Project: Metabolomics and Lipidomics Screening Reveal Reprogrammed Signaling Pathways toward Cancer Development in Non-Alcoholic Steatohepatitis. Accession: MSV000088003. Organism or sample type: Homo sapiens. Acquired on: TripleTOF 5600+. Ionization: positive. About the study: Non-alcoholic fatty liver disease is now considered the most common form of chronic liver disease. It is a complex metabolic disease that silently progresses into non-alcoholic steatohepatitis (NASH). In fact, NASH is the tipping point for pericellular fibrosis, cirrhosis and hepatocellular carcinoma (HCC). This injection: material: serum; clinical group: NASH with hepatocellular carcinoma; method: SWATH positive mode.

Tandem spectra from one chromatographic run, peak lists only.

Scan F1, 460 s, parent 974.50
m/z,height %
949.574,11
950.568,9
951.598,9
952.481,8
953.511,84
953.851,92
954.185,80
954.515,57
954.844,24
955.806,12
958.856,9
959.540,30
960.536,14
960.840,15
961.181,27
961.517,35
961.833,15
962.531,9
963.429,9
966.168,11
966.510,32
966.845,25
967.186,38
967.524,34
967.860,26
968.180,29
968.518,26
968.847,16
969.182,11
971.553,100
972.554,64
974.499,19

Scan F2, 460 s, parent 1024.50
m/z,height %
968.497,7
995.164,10
1000.143,8
1000.833,8
1000.902,11
1001.561,27
1001.626,8
1003.547,53
1003.806,7
1004.561,30
1005.528,100
1005.826,8
1006.422,8
1006.557,42
1006.873,11
1007.475,14
1007.545,18
1007.796,7
1008.487,11
1008.582,7
1009.541,7
1010.412,9
1011.364,8
1011.620,8
1012.509,7
1014.483,8
1015.617,7
1016.760,9
1017.684,7
1018.148,7
1018.400,8
1019.368,19
1019.555,18
1020.588,13
1022.576,16
1022.907,8

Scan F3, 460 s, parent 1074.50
m/z,height %
611.238,18
710.270,15
740.280,100
741.285,36
742.276,15
824.309,39
852.310,24
853.293,17
869.321,99
870.287,16
870.329,33
926.338,35
927.343,21
971.546,20
1051.870,12
1052.110,15
1052.508,15
1056.383,12
1056.558,22
1058.620,23
1059.505,13
1059.677,20
1060.617,16
1062.583,12
1063.761,19
1065.487,20
1066.632,12
1070.496,12
1070.624,21
1071.643,15
1072.601,18

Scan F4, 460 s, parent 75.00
m/z,height %
53.002,13
53.039,6
55.052,7
56.052,6
59.049,100
60.045,5
60.082,7
61.040,4
69.045,18
72.079,5

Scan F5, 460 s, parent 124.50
m/z,height %
55.053,8
58.064,71
59.048,38
59.072,17
61.026,6
65.037,20
67.050,8
69.068,6
70.064,11
71.047,6
72.080,12
73.063,27
74.067,7
77.038,11
79.053,13
81.067,5
84.042,4
86.091,4
89.063,6
91.051,15
93.057,7
93.068,9
94.040,5
97.065,8
100.073,6
106.063,12
107.074,7
109.099,7
111.077,6
114.090,10
115.073,5
116.072,8
118.086,100
119.088,19
121.030,14
122.094,10

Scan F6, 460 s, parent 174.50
m/z,height %
59.049,29
69.071,22
70.067,20
73.065,47
77.039,42
79.053,24
81.070,17
84.081,25
84.960,31
89.064,25
91.056,33
93.067,21
95.051,18
103.048,34
105.034,59
105.070,35
107.049,21
110.072,17
115.056,22
117.056,22
118.089,19
120.085,17
128.059,23
129.020,19
133.106,16
135.045,49
135.102,31
149.025,66
150.026,29
156.081,26
158.098,33
162.115,100
163.040,36
170.094,17
171.104,22
172.108,32

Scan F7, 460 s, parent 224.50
m/z,height %
70.065,5
100.075,100
101.078,8
134.061,5
149.022,10
159.064,5
160.097,17
205.160,10
216.160,87
217.163,32
218.164,4
220.179,8

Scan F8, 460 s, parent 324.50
m/z,height %
59.056,51
89.059,98
98.982,32
112.897,37
130.063,52
133.085,99
136.070,38
149.056,35
151.086,34
162.089,42
173.080,33
177.113,69
183.069,34
197.925,62
199.165,60
212.848,37
215.018,39
217.098,91
279.132,37
283.177,38
289.116,94
291.144,60
301.140,100
303.076,59
303.150,57
304.188,41
305.142,81
306.156,48
307.209,53
308.170,35
311.160,53
312.105,35
317.117,45
319.124,98
321.131,65
322.210,85

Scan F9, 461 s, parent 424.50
m/z,height %
89.058,21
133.085,39
177.112,26
221.140,9
265.164,5
327.198,6
371.232,8
409.185,5
411.222,4
415.254,100
416.260,35
417.260,9

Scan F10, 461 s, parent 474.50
m/z,height %
341.014,4
453.209,100
454.213,34
455.235,38
456.247,8
467.188,9
472.273,10

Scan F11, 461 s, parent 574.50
m/z,height %
133.085,16
166.083,19
543.302,37
544.313,15
546.213,27
550.266,29
550.761,40
551.258,18
552.216,25
552.315,16
553.318,18
555.282,23
556.348,22
557.234,45
557.300,15
558.245,54
558.746,30
559.256,27
560.323,92
560.805,21
561.316,40
564.319,18
565.190,16
565.274,25
566.288,22
567.276,18
568.184,15
569.232,25
569.279,32
570.348,37
571.265,100
572.273,28
572.348,26

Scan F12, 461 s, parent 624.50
m/z,height %
221.083,18
355.070,52
356.076,20
586.362,13
588.377,21
594.359,13
598.364,15
601.292,20
601.383,12
602.352,22
604.308,15
605.345,42
605.851,13
606.346,24
608.347,16
609.336,12
610.195,81
610.349,100
611.192,44
611.362,27
612.185,41
612.321,67
613.203,19
613.326,36
614.352,19
615.278,22
616.351,27
617.382,14
619.320,14
620.334,28
622.369,47

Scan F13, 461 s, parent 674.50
m/z,height %
599.348,22
649.375,46
652.372,46
653.404,41
654.335,30
654.381,30
655.284,23
656.395,34
657.291,54
657.342,25
658.311,20
658.360,30
659.275,41
659.859,18
660.353,29
662.322,16
663.372,45
664.374,18
664.893,17
665.389,19
666.376,100
667.404,56
668.382,54
670.377,30
671.352,40
672.351,17

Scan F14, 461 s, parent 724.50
m/z,height %
685.435,13
686.433,8
701.302,19
702.315,7
703.325,16
703.914,8
705.400,7
706.410,14
706.915,6
707.413,100
708.410,45
709.415,24
710.383,9
711.304,6
711.397,10
713.330,6
715.389,18
715.650,12
715.893,16
716.142,9
716.388,8
717.424,7
719.923,6
721.399,26
722.403,7

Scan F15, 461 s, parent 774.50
m/z,height %
112.894,20
287.168,20
289.928,19
697.409,33
727.433,25
736.908,20
737.353,22
739.426,20
741.443,43
742.461,25
749.405,19
751.294,27
752.438,46
753.398,100
753.461,41
754.393,57
755.409,78
756.407,31
757.449,42
758.224,42
758.412,25
758.965,19
759.216,39
760.203,27
760.408,26
761.354,23
763.429,40
764.420,18
765.411,80
766.406,49
767.424,98
768.413,65
769.390,42

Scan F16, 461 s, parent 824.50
m/z,height %
723.430,21
764.468,16
765.366,16
792.462,18
793.355,15
794.479,32
796.489,57
797.501,36
804.352,17
804.462,26
804.953,24
805.444,22
806.430,16
807.410,15
807.479,19
808.302,17
808.480,99
809.500,58
810.442,58
811.478,25
813.434,35
814.853,19
815.240,23
816.468,34
817.307,17
817.462,26
818.482,86
819.474,100
819.993,21
820.482,46
821.398,23
821.498,26

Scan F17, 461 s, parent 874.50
m/z,height %
204.083,6
274.094,8
753.458,6
838.503,39
839.507,22
850.460,12
851.414,8
851.495,8
852.348,8
852.493,11
853.508,8
854.501,35
855.490,17
856.362,6
858.332,8
859.948,9
860.488,100
860.944,8
861.482,69
862.513,19
863.491,10
864.465,48
865.474,20
866.489,6
869.326,6
871.461,6

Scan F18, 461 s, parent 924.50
m/z,height %
814.442,26
838.498,32
860.503,38
861.499,32
883.491,22
891.482,21
900.514,36
902.514,48
903.429,97
903.555,23
903.763,35
903.949,33
904.443,59
904.570,27
904.931,21
905.470,77
905.551,44
906.244,23
906.474,100
906.521,53
907.309,27
907.420,36
908.487,91
909.253,45
909.310,39
909.479,39
909.518,30
910.391,29
911.487,65
917.498,33
918.415,41
919.500,44
920.173,21
920.499,53
921.529,38
921.988,40

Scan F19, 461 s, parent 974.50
m/z,height %
949.577,16
950.569,12
953.520,82
953.852,100
954.187,85
954.401,14
954.522,62
954.853,26
955.190,17
959.552,25
960.844,16
961.183,20
961.525,33
961.844,16
962.519,20
964.879,8
965.560,15
966.172,14
966.505,24
966.842,27
967.193,32
967.535,47
967.863,37
968.191,38
968.519,13
968.852,9
971.556,74
972.566,64
972.867,8

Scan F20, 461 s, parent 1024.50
m/z,height %
289.928,5
930.923,11
954.208,6
994.122,16
999.122,10
1001.526,16
1002.569,8
1003.550,61
1004.562,28
1005.543,100
1005.819,12
1006.549,49
1007.497,33
1008.172,14
1008.473,6
1009.546,6
1010.759,6
1011.572,6
1013.533,6
1013.587,6
1013.907,13
1014.807,12
1015.455,6
1016.597,18
1017.517,6
1018.582,8
1019.541,14
1019.587,12
1019.816,18
1020.384,6
1020.461,10
1021.043,12
1021.558,12

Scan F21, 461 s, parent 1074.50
m/z,height %
611.240,16
710.237,13
711.274,13
740.279,72
741.288,42
742.286,12
852.300,25
869.325,100
870.317,50
871.376,16
926.349,40
927.360,45
987.502,13
1051.828,14
1056.606,34
1057.625,21
1058.053,14
1058.581,14
1059.612,11
1060.629,19
1061.821,11
1062.693,20
1063.750,16
1064.804,11
1067.830,14
1070.591,21
1071.688,21
1071.827,17
1072.570,11

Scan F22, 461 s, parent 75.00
m/z,height %
51.025,4
53.003,11
53.041,4
55.057,4
59.050,100
60.047,17
60.081,7
61.039,18
69.044,23
72.081,5
73.066,4

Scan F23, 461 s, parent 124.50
m/z,height %
55.054,7
58.065,46
59.048,16
59.072,18
65.038,12
69.071,5
70.064,8
72.079,16
73.064,28
74.068,6
77.039,7
81.070,5
84.044,8
84.958,7
87.094,4
89.058,5
90.054,4
91.054,6
93.063,4
95.083,4
97.061,4
100.073,6
106.065,6
108.079,8
109.100,4
114.068,6
114.090,9
115.075,4
116.067,5
118.086,100
119.088,11
120.080,6
121.029,12
122.094,6

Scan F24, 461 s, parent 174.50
m/z,height %
55.055,23
59.049,55
73.065,41
77.039,33
79.054,28
84.082,20
84.962,27
91.054,42
93.068,32
103.047,22
105.037,25
105.070,54
107.049,32
116.066,27
119.090,21
121.031,21
128.060,24
130.083,23
131.086,30
133.066,22
135.046,73
135.094,23
145.067,32
149.026,90
149.110,20
151.041,23
157.098,29
159.105,33
162.114,100
163.040,44
163.124,34
165.089,22
167.104,21
170.096,24
171.094,21
172.112,21

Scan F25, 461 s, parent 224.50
m/z,height %
70.065,5
100.074,100
101.078,7
149.023,7
160.096,9
205.159,6
216.158,68
217.160,15

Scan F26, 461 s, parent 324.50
m/z,height %
89.059,38
112.897,37
114.897,35
130.062,35
133.088,57
153.090,40
160.080,33
177.113,31
187.109,51
195.118,38
197.929,47
199.172,53
233.164,33
239.143,33
249.165,38
279.172,33
283.180,100
289.114,80
291.244,43
297.187,40
301.140,94
302.122,37
303.077,38
303.141,68
304.192,47
305.149,77
311.114,41
311.175,78
311.315,32
313.178,41
315.204,35
317.114,83
319.110,32
320.130,38
321.138,55
322.206,32

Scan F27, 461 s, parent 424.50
m/z,height %
86.060,5
87.045,5
89.060,35
133.086,46
177.112,22
221.138,7
265.162,5
371.231,6
409.179,5
415.253,100
416.258,35
417.260,7

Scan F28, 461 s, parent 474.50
m/z,height %
341.017,6
429.085,4
445.119,6
453.208,100
454.213,32
455.240,35
456.252,8
467.187,8
472.274,10

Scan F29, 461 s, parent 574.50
m/z,height %
133.084,13
166.086,12
223.106,12
543.296,39
544.305,10
546.216,18
550.262,13
550.331,17
550.759,27
551.235,21
552.328,10
552.806,10
553.218,16
555.297,14
556.337,23
557.243,41
557.326,14
558.244,44
558.744,14
560.325,100
561.328,40
561.812,10
562.316,14
564.316,15
565.197,14
565.278,42
566.294,15
568.198,11
569.232,18
570.355,21
571.270,42
572.269,16
572.344,13

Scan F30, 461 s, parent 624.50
m/z,height %
221.086,16
281.057,17
355.072,73
356.072,22
574.309,21
575.303,15
588.380,23
593.344,17
594.363,17
600.869,17
601.363,17
603.339,23
603.786,52
604.293,66
604.802,20
605.341,76
606.334,22
607.378,20
608.340,29
609.358,19
610.178,100
610.363,84
611.184,70
611.356,51
612.182,41
612.316,67
613.182,17
613.262,19
613.322,20
614.319,20
615.288,33
616.355,24
619.321,23
620.350,41
622.361,62

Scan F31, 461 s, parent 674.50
m/z,height %
429.089,17
642.402,17
649.362,50
650.369,20
651.375,23
652.349,40
653.241,16
653.387,29
654.338,36
655.892,16
656.341,24
656.412,18
657.276,79
658.341,31
659.293,36
660.285,15
660.372,21
660.880,17
662.372,19
663.381,52
664.360,28
665.400,18
666.386,100
667.409,67
668.369,38
668.421,29
670.378,18
671.246,15
671.337,28

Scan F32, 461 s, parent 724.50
m/z,height %
685.420,36
686.432,15
697.422,14
698.438,12
699.439,9
701.290,20
703.327,9
704.324,9
705.404,14
706.390,10
707.406,100
708.406,47
709.410,31
710.415,20
711.421,21
712.399,22
715.271,9
715.385,24
715.645,20
715.894,21
716.136,11
716.387,15
717.380,11
718.329,11
719.344,13
721.388,26

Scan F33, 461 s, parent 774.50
m/z,height %
727.415,23
742.432,17
750.420,32
751.424,25
752.458,19
753.386,100
754.375,14
754.444,38
755.409,44
757.439,41
758.226,27
758.425,14
759.221,14
759.964,15
760.214,20
760.385,17
761.229,16
763.425,33
764.440,27
764.967,17
765.393,87
766.416,57
767.427,73
767.881,22
768.409,44
769.413,36
770.408,18
772.414,15

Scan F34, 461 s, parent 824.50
m/z,height %
749.425,13
755.389,12
796.513,37
797.508,13
798.485,10
800.910,9
804.403,18
806.444,22
807.359,11
807.453,13
808.501,53
809.501,32
810.438,13
810.503,25
811.443,17
811.495,12
813.457,11
814.425,20
815.406,10
816.463,25
817.396,15
818.478,100
819.480,47
819.920,10
820.484,32
821.457,10
821.496,10
822.451,10
822.875,23

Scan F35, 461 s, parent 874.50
m/z,height %
204.088,5
274.094,6
740.335,5
821.493,5
838.507,23
839.513,16
850.517,6
851.025,5
851.457,5
851.513,6
852.510,10
853.476,8
854.374,5
854.503,19
855.518,13
856.519,7
859.961,12
860.489,100
860.941,7
861.495,46
862.491,33
863.525,7
864.466,28
865.005,5
865.480,16
866.477,11
868.488,12
868.850,8
870.956,6
871.457,5
874.499,10

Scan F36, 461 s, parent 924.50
m/z,height %
289.938,24
860.521,20
901.214,22
902.505,23
903.423,61
903.519,23
904.111,24
904.415,38
904.509,25
904.904,38
904.988,24
905.498,56
905.571,25
906.261,30
906.508,61
907.249,22
907.941,22
908.211,22
908.272,21
908.392,27
908.505,100
909.291,20
909.491,81
910.454,46
911.233,55
911.475,37
912.530,21
914.446,30
915.527,33
917.084,23
918.431,29
920.416,27
920.502,54
921.196,32
921.785,21
922.533,37

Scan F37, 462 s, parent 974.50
m/z,height %
950.562,12
951.582,9
952.473,15
952.735,10
953.508,69
953.852,84
954.181,70
954.519,39
954.850,28
955.193,13
959.540,19
960.851,10
961.177,34
961.512,50
961.852,16
962.184,10
963.537,13
965.558,15
966.323,10
966.502,21
966.842,14
967.192,31
967.515,38
967.859,27
968.187,31
968.501,23
968.844,20
969.516,9
971.549,100
972.543,81
974.506,20

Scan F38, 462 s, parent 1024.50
m/z,height %
1000.474,11
1000.815,12
1001.555,27
1002.546,19
1003.542,51
1003.600,24
1004.541,42
1004.640,8
1005.529,100
1006.116,12
1006.539,49
1006.818,10
1007.513,28
1007.944,11
1008.160,11
1008.541,13
1009.092,11
1009.536,13
1010.429,14
1011.821,8
1012.561,11
1012.689,7
1013.485,13
1014.145,7
1014.610,8
1014.879,12
1015.558,14
1016.591,14
1017.501,10
1017.607,13
1019.569,20
1020.510,24
1021.520,16
1021.582,12
1022.504,11
1022.959,11

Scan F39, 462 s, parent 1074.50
m/z,height %
611.246,24
740.271,100
741.296,43
824.308,22
825.307,16
851.308,16
869.330,80
870.329,47
908.315,17
926.368,28
927.362,21
953.525,16
971.543,20
1053.452,27
1054.572,39
1056.093,18
1056.591,45
1056.638,19
1057.579,48
1058.626,25
1059.608,21
1059.948,27
1060.611,18
1061.687,15
1065.256,21
1066.529,23
1068.526,18
1070.097,18
1070.437,15
1071.627,37
1072.627,21

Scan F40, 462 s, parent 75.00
m/z,height %
53.003,18
53.039,6
56.050,6
58.875,6
59.051,100
60.083,4
61.039,7
69.046,23
70.065,10
72.082,4
